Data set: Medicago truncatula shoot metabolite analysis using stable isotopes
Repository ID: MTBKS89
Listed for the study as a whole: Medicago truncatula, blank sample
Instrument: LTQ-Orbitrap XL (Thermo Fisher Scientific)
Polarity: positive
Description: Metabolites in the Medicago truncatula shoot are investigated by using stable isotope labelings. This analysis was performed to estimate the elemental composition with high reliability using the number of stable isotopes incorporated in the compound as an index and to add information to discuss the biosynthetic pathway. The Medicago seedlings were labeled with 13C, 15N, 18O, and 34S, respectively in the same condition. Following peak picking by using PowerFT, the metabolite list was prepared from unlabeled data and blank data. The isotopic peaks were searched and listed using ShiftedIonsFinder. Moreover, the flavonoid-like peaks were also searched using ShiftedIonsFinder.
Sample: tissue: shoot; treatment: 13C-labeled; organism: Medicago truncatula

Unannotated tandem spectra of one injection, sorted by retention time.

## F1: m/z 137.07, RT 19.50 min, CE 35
119.97 6
119.10 6
109.11 3
94.98 6
91.02 3
89.97 100
81.02 4

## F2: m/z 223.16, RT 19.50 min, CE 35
213.67 2
207.04 3
206.15 100
205.18 11
202.63 2
199.80 4
195.14 4
182.12 9
181.12 5
176.95 2
164.20 6
163.19 19

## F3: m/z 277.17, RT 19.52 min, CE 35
263.34 2
261.26 17
260.23 100
259.24 5
258.07 5
256.83 3
256.00 5
249.23 2
236.12 3
235.20 7
231.00 3
218.17 10
217.24 19
171.19 2
147.07 4
115.10 11
114.07 16

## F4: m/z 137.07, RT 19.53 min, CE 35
119.99 6
118.88 5
109.06 3
95.13 6
90.97 4
89.99 100
81.00 3

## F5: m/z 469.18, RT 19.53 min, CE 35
451.13 22
437.24 70
433.16 3
425.42 4
424.30 15
423.21 5
406.13 3
347.10 5
346.05 21
345.04 100
336.35 2
335.20 12
328.00 2
314.17 4
313.15 25
303.23 7
235.06 10
203.21 5

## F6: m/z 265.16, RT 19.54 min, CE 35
255.85 2
248.11 3
247.10 8
209.12 100
208.48 7
149.17 6
144.10 3
122.09 4

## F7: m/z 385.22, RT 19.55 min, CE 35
378.06 22
371.08 28
370.18 15
369.27 100
368.50 57
358.72 13
351.34 11
343.21 18
342.16 50
341.24 58
327.03 18
325.34 15
324.23 18
221.37 20
220.31 61
219.29 81
218.13 18
205.33 11

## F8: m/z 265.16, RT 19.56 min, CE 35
209.15 100
208.20 64

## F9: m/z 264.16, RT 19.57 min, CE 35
249.26 2
246.17 3
222.25 2
208.05 100

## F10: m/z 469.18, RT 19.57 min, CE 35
451.25 31
450.16 6
437.17 57
436.31 8
433.35 5
425.33 11
424.33 29
423.32 11
347.23 4
346.18 19
345.05 100
335.20 13
314.16 5
313.14 28
303.23 8
235.10 11
234.09 4
203.03 6

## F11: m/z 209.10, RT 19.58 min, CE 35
192.07 100
191.35 24
137.14 2
131.14 3

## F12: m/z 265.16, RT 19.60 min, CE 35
209.10 100
208.09 56

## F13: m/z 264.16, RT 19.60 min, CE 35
208.12 100

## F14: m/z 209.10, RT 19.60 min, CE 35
192.10 100
191.31 14
131.12 2

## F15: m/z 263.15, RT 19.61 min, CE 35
245.23 4
235.18 2
218.15 5
207.08 100
190.16 4

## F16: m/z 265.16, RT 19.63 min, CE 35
209.15 100
208.18 56
207.27 2

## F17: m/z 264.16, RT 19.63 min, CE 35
208.08 100
207.02 3

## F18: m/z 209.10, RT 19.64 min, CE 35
192.05 100
191.10 9

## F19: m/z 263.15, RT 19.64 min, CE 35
263.48 4
262.81 2
249.32 9
248.25 8
247.17 5
246.13 6
245.16 14
236.26 3
235.30 6
221.35 4
218.20 8
207.12 100
203.19 5
202.18 16
201.21 2
190.16 6
143.04 2
128.11 4

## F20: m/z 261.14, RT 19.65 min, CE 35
243.14 3
217.18 4
205.08 100
201.22 2
188.18 3

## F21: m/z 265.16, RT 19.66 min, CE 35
209.15 100
208.07 58

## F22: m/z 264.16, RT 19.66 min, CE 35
246.16 2
208.04 100

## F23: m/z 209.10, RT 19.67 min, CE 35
192.18 100
191.33 18
137.08 2

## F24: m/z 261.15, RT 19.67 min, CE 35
243.27 6
217.12 3
205.11 100
201.19 2
200.19 3
188.19 2

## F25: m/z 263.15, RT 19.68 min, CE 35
249.29 2
248.26 4
247.11 2
246.12 2
245.18 8
218.16 3
217.12 3
207.05 100
203.32 3
202.14 9
201.24 2
190.01 3
142.98 2

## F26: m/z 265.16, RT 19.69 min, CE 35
209.12 100
208.10 56

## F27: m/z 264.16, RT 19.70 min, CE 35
246.19 2
208.07 100

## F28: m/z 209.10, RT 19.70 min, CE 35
192.07 100
191.11 7

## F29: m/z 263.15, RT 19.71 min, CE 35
249.27 2
245.11 8
218.19 3
207.04 100
202.24 4

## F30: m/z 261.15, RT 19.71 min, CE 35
247.33 2
246.14 5
243.15 11
217.16 3
214.29 2
205.10 100
201.34 2
200.24 3
147.10 6
141.10 7

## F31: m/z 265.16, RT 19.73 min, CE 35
209.15 100
208.13 60

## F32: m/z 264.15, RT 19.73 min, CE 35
264.21 3
254.88 3
249.27 4
246.21 4
236.30 2
222.22 3
208.11 100
207.44 9

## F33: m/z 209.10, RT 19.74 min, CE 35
192.11 100
191.27 18
167.16 3
151.20 3
137.15 2

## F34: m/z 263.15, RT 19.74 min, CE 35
254.02 3
249.21 4
248.22 4
246.23 3
245.17 15
242.49 2
235.19 3
234.14 2
221.25 3
218.08 3
217.16 3
207.03 100
203.25 3
202.09 3
189.99 2

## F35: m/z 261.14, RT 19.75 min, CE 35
252.39 4
247.22 5
246.20 8
244.12 6
243.12 25
233.14 5
232.18 3
219.14 3
217.08 5
216.02 2
215.13 6
214.24 3
205.17 100
201.27 3
200.24 4
188.21 2
147.06 8
141.11 7

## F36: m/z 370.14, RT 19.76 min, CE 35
354.17 15
353.14 17
338.07 31
337.12 43
336.10 61
335.13 15
328.21 16
327.34 22
320.19 62
319.09 100
318.16 86
317.12 23
301.17 14
259.05 24
213.10 17
212.17 16
147.11 15
125.11 19

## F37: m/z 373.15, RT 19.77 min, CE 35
355.26 10
354.38 5
338.11 46
336.97 41
329.16 10
328.16 32
327.17 18
320.11 100
319.02 61
302.07 12
301.05 6
274.22 4
213.16 13
212.06 4
195.26 4
151.11 6
139.08 5
125.09 15

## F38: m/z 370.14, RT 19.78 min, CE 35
352.29 14
351.30 6
335.06 44
334.22 17
326.21 6
325.24 13
317.14 100
316.38 18
299.16 13
298.39 5
272.23 4
212.11 7
211.18 5
210.09 4
202.23 6
201.22 4
125.14 6
124.14 8

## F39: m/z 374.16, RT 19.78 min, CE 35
359.05 4
358.28 12
341.18 33
340.31 20
339.43 5
332.30 26
331.22 100
330.24 19
323.19 70
322.13 23
305.24 7
304.19 4
288.30 5
217.11 5
216.12 4
195.14 5
130.02 7
129.04 7

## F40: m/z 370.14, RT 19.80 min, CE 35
354.26 12
353.13 15
338.02 24
337.05 44
336.02 52
328.28 20
327.18 18
326.21 10
320.22 43
319.23 100
318.13 78
301.08 10
259.10 23
213.11 12
212.07 15
146.92 14
129.12 14
125.14 14

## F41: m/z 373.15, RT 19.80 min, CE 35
356.06 4
355.15 11
354.19 6
338.01 48
337.11 29
329.18 12
328.17 32
327.26 12
320.14 100
319.11 50
302.14 16
301.18 6
213.12 12
211.94 4
151.10 5
139.12 4
128.05 4
125.08 14

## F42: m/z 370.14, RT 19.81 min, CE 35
361.32 5
360.63 3
353.17 3
352.27 15
351.35 5
334.88 52
328.53 4
326.25 5
325.30 13
317.07 100
299.17 12
212.12 6
211.19 3
210.17 3
203.19 5
202.29 7
125.15 5
124.08 5

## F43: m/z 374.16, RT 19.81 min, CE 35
359.25 6
358.37 13
357.41 8
341.04 37
340.18 19
332.20 26
331.19 100
330.18 22
323.12 91
322.13 24
313.31 5
308.06 6
305.16 12
303.87 5
217.26 5
209.17 6
195.23 10
130.12 8

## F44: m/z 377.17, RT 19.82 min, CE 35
368.43 6
360.06 8
359.22 17
358.33 9
342.07 29
341.03 18
333.26 24
332.22 100
331.32 26
324.20 61
323.10 20
306.15 9
217.11 7
208.08 12
195.05 17
177.21 12
170.13 6
130.11 8

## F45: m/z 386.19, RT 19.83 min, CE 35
372.35 5
371.25 82
370.14 11
369.21 9
352.99 7
352.08 9
222.14 3
221.14 8
220.17 13
219.05 6
205.13 25
204.16 88
203.19 100
202.13 35
187.25 13
186.20 45
185.14 35
184.04 13

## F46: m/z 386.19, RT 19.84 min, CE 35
369.29 21
368.30 8
352.06 10
351.04 5
221.14 6
220.14 19
219.21 21
218.07 4
205.17 7
204.12 50
203.13 100
202.22 95
201.32 18
186.17 23
185.16 54
184.14 41
183.10 7
130.04 4

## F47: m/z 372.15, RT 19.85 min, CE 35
354.21 29
353.26 23
337.14 42
336.43 31
328.22 11
327.24 57
319.21 100
318.16 24
301.09 13
283.22 24
258.95 30
221.13 19
212.13 12
177.09 46
147.10 13
133.10 53
129.11 16
125.18 11

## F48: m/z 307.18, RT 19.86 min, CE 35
290.20 100
289.35 4
265.21 5
248.18 8
247.18 15
177.06 16
157.19 2
115.14 8
114.05 14

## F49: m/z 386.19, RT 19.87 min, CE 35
371.18 100
369.29 4
353.07 4
352.14 2
221.11 4
220.18 5
219.40 3
205.16 8
204.15 37
203.17 50
202.19 12
187.25 4
186.20 16
185.15 20
184.07 4

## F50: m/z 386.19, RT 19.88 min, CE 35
377.71 5
370.23 7
369.31 19
368.47 7
352.08 9
351.27 5
221.15 7
220.20 14
219.16 12
218.27 5
205.16 9
204.18 49
203.11 100
202.08 71
201.05 8
186.12 21
185.10 46
184.11 35

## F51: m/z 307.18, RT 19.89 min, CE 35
291.23 100
290.23 22
266.26 4
249.27 6
248.29 16
247.19 3
178.07 12
177.07 7
168.92 2
157.20 2
140.05 4
115.07 12
114.08 12

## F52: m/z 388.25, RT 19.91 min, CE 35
379.18 2
371.25 100
370.07 10
353.00 4
342.31 2
221.22 3
220.17 2
205.17 5
204.15 21
203.08 21
187.21 2
186.08 10
185.12 10

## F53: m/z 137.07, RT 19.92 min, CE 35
125.18 2
120.01 6
118.99 4
109.04 3
95.03 6
91.03 4
89.98 100
81.11 4

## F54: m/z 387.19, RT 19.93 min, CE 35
377.47 10
370.04 32
369.25 79
368.41 18
355.31 23
354.32 10
352.10 23
351.13 27
341.09 18
225.25 12
220.28 19
219.11 16
204.17 37
203.14 100
202.10 61
186.10 26
185.11 44
184.08 30

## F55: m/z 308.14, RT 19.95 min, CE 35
291.24 54
290.23 100
272.04 5
265.29 4
249.28 4
248.22 13
247.24 13
210.19 4
184.26 4
178.19 7
177.05 15
169.09 10
157.13 3
151.08 6
141.07 5
140.06 18
115.13 12
114.06 19

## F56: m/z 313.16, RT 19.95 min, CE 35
296.20 12
295.11 100
277.18 20
267.21 8
259.08 11
215.17 14
190.12 12
189.22 15
169.12 19
168.05 26
167.00 11
151.11 10
149.99 13
148.85 5
147.19 22
146.15 63
145.13 56
132.04 10

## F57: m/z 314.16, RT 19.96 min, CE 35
305.21 6
297.19 17
296.09 100
278.24 13
277.58 6
269.30 5
260.13 10
216.22 13
191.22 7
190.16 23
169.01 29
168.01 28
151.07 18
149.95 11
147.11 53
146.06 74
133.13 11
132.12 7

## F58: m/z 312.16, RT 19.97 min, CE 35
295.16 11
294.08 100
293.47 27
284.15 12
276.21 23
267.17 15
215.19 9
214.10 16
189.06 14
188.10 16
169.08 24
168.03 34
167.01 23
151.10 14
150.09 19
146.14 40
145.11 74
144.10 74

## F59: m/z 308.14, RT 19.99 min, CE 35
291.27 35
290.11 100
272.11 8
254.14 4
248.24 7
247.29 8
210.28 6
184.23 8
177.11 11
169.18 17
168.34 7
151.13 12
142.14 4
141.15 9
140.04 39
133.11 5
115.10 8
114.07 10

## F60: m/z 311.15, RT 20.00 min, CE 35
296.08 11
295.04 100
277.04 23
270.36 5
267.20 8
215.31 11
190.21 9
189.10 14
168.97 14
168.11 21
167.24 14
151.09 11
149.97 13
148.97 6
147.18 18
146.08 58
145.09 46
132.13 5

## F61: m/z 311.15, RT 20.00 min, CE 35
302.86 9
295.13 18
294.01 100
276.14 20
267.23 11
214.21 13
189.12 15
188.17 14
169.09 18
168.09 24
166.95 14
151.14 12
150.06 13
149.01 10
147.14 10
146.21 30
145.09 50
144.06 61

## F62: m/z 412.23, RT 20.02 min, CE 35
402.67 2
394.67 28
393.48 12
367.28 27
366.29 24
349.23 6
323.31 3
249.13 7
228.18 11
227.15 100
209.05 5
191.16 3

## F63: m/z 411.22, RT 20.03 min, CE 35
393.95 16
393.22 16
392.30 2
379.29 2
367.39 5
366.27 32
365.18 14
348.14 4
249.23 7
234.26 3
228.19 7
227.12 100
209.17 3
191.19 3

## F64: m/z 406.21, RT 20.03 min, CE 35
388.97 18
388.16 17
374.22 8
362.29 4
361.24 9
360.20 4
357.21 4
343.01 2
227.13 100
209.15 6
191.18 2

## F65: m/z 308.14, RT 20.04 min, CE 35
308.48 5
299.33 5
293.33 6
291.13 92
290.12 100
272.07 8
263.18 5
262.14 8
248.22 7
245.18 12
201.21 5
187.14 12
184.15 7
169.06 33
151.11 9
141.04 5
140.05 32
133.12 6

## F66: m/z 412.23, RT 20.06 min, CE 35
402.89 3
394.69 33
393.49 8
368.36 3
367.29 40
366.25 23
349.28 3
250.09 2
249.16 4
228.16 10
227.11 100
209.15 6
191.24 2

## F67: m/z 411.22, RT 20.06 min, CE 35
402.06 3
394.17 8
393.41 27
392.57 9
379.31 4
367.26 12
366.26 59
365.26 17
348.26 5
322.34 3
291.17 3
249.25 8
234.19 5
233.13 3
228.07 5
227.12 100
209.30 5
191.15 3

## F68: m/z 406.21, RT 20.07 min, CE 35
396.63 5
389.57 4
388.60 47
387.55 10
374.29 18
373.48 4
370.03 4
362.33 8
361.16 15
357.31 7
356.26 5
300.92 18
299.60 6
273.42 7
264.31 4
227.09 100
209.12 7
191.07 5

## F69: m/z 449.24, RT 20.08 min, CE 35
442.76 15
441.85 14
435.11 16
433.98 87
433.18 100
415.17 22
407.27 13
406.26 27
405.14 18
375.73 12
320.05 55
318.98 54
301.17 16
283.88 26
282.88 23
266.11 17
170.11 13
135.07 14

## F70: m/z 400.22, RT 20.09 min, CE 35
383.17 17
382.37 21
381.34 10
355.24 5
354.26 6
353.23 24
346.67 8
295.02 100
294.37 12
277.00 12
259.12 36
258.51 5
250.94 62
241.11 6
220.87 5
216.98 7
163.05 17
145.04 8

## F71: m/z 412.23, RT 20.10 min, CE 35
403.06 11
396.05 5
394.93 32
394.14 41
368.22 15
367.23 98
366.18 6
350.19 4
349.25 7
323.24 5
304.06 7
303.07 8
268.08 4
259.86 6
258.75 4
228.16 9
227.09 100
209.21 5

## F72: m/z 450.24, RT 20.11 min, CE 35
441.18 16
433.09 56
432.12 100
414.23 23
405.30 18
396.11 17
375.09 21
374.12 11
369.29 12
320.05 27
319.13 41
318.13 39
298.11 10
283.09 17
282.21 17
265.06 11
263.97 9
169.09 9

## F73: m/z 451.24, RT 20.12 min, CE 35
441.94 10
434.15 31
433.23 100
415.14 18
407.27 8
406.25 16
397.14 15
375.40 11
327.18 11
321.23 8
320.03 38
318.91 21
299.20 8
284.88 8
283.96 13
283.22 12
282.55 10
265.98 8

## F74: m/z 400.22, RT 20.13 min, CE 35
383.95 4
382.97 20
382.29 15
381.34 7
354.17 5
353.21 8
346.69 7
295.97 5
294.96 100
276.90 11
259.02 34
250.96 49
250.33 6
240.91 6
220.98 4
217.03 4
163.08 16
145.16 6
